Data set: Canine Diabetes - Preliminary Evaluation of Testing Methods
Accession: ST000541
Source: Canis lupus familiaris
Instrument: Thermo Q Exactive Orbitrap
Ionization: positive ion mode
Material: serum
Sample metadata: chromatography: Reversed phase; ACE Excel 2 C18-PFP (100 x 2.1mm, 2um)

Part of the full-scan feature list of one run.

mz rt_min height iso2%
557.4119 13.14 8.2e4 -
263.1999 13.15 6.9e5 -
228.2681 13.18 5.9e5 -
440.3577 13.18 1.6e5 -
297.2417 13.18 1.4e5 -
279.2313 13.18 8.2e4 -
92.0065 13.19 7.9e4 -
110.5220 13.21 9.7e5 -
199.1689 13.21 3.6e5 -
269.2084 13.21 1.4e5 -
247.2261 13.21 1.0e5 -
88.5089 13.22 8.7e4 -
396.3311 13.24 2.1e5 -
111.9857 13.26 8.4e4 -
115.9640 13.26 7.8e4 -
116.5240 13.27 2.9e5 -
255.2313 13.27 2.2e5 -
352.3047 13.30 2.8e5 -
335.2778 13.30 1.2e5 -
357.2601 13.30 1.1e5 -
302.3046 13.31 7.2e5 -
92.0061 13.31 8.0e4 -
85.0760 13.32 2.3e5 -
70.9910 13.32 1.4e5 -
90.0085 13.32 9.8e4 -
313.2342 13.33 2.4e5 -
91.0084 13.33 2.4e5 -
92.5031 13.33 2.2e5 -
291.2522 13.33 1.6e5 -
570.3546 13.33 1.2e5 -
311.1255 13.33 1.1e5 -
221.1166 13.33 9.2e4 -
267.1711 13.35 2.5e5 -
308.2786 13.35 2.4e5 -
383.1670 13.35 1.0e5 -
88.5089 13.35 9.2e4 -
496.3387 13.36 9.7e5 -
109.0225 13.36 7.1e5 -
110.9904 13.36 2.2e5 -
89.0081 13.37 5.6e5 -
167.9982 13.37 1.7e5 -
370.2943 13.37 1.7e5 -
297.1459 13.37 7.9e4 -
167.0700 13.39 9.1e5 -
258.2785 13.39 1.5e5 -
149.0595 13.39 1.2e5 -
200.2005 13.39 1.0e5 -
102.0657 13.39 7.8e4 -
112.0482 13.40 9.4e4 -
99.0138 13.42 1.7e5 -
149.9878 13.42 8.6e4 -
401.2867 13.42 8.3e4 -
396.3311 13.44 2.0e5 -
454.2919 13.44 1.8e5 -
89.0081 13.45 5.1e5 -
70.0125 13.45 1.3e5 -
269.2085 13.45 1.1e5 -
546.3545 13.46 4.0e5 -
70.9910 13.46 1.3e5 -
352.3047 13.49 8.7e5 -
211.1688 13.49 9.4e4 -
355.2239 13.49 8.9e4 -
214.2523 13.50 8.4e5 -
357.2601 13.50 3.8e5 -
335.2781 13.50 3.6e5 -
249.1839 13.50 8.0e4 -
279.1584 13.53 5.1e5 -
149.0230 13.53 3.3e5 -
167.0334 13.53 3.0e5 -
92.5032 13.53 1.9e5 -
313.2341 13.54 7.1e5 -
291.2522 13.54 7.0e5 -
84.0637 13.54 4.7e5 -
282.2783 13.54 1.3e5 -
336.3097 13.54 8.7e4 -
281.2469 13.54 8.3e4 -
518.3208 13.55 6.3e5 -
297.1457 13.55 5.1e5 -
317.6589 13.55 3.4e5 -
296.1458 13.55 2.9e5 -
288.1593 13.55 2.8e5 -
104.1068 13.55 2.5e5 -
337.1037 13.55 1.9e5 -
298.1434 13.55 1.8e5 -
267.6461 13.55 1.5e5 -
318.6570 13.55 1.3e5 -
149.0595 13.55 1.2e5 -
225.1481 13.55 1.1e5 -
295.6472 13.55 1.1e5 -
94.0451 13.57 4.3e5 -
84.0576 13.57 8.4e4 -
199.1688 13.58 6.0e5 -
522.3543 13.58 5.2e5 -
181.1584 13.58 1.3e5 -
130.5330 13.58 1.1e5 -
289.6405 13.58 8.0e4 -
89.0081 13.59 5.5e5 -
444.3076 13.59 4.7e5 -
279.2310 13.59 2.2e5 -
457.3034 13.59 1.4e5 -
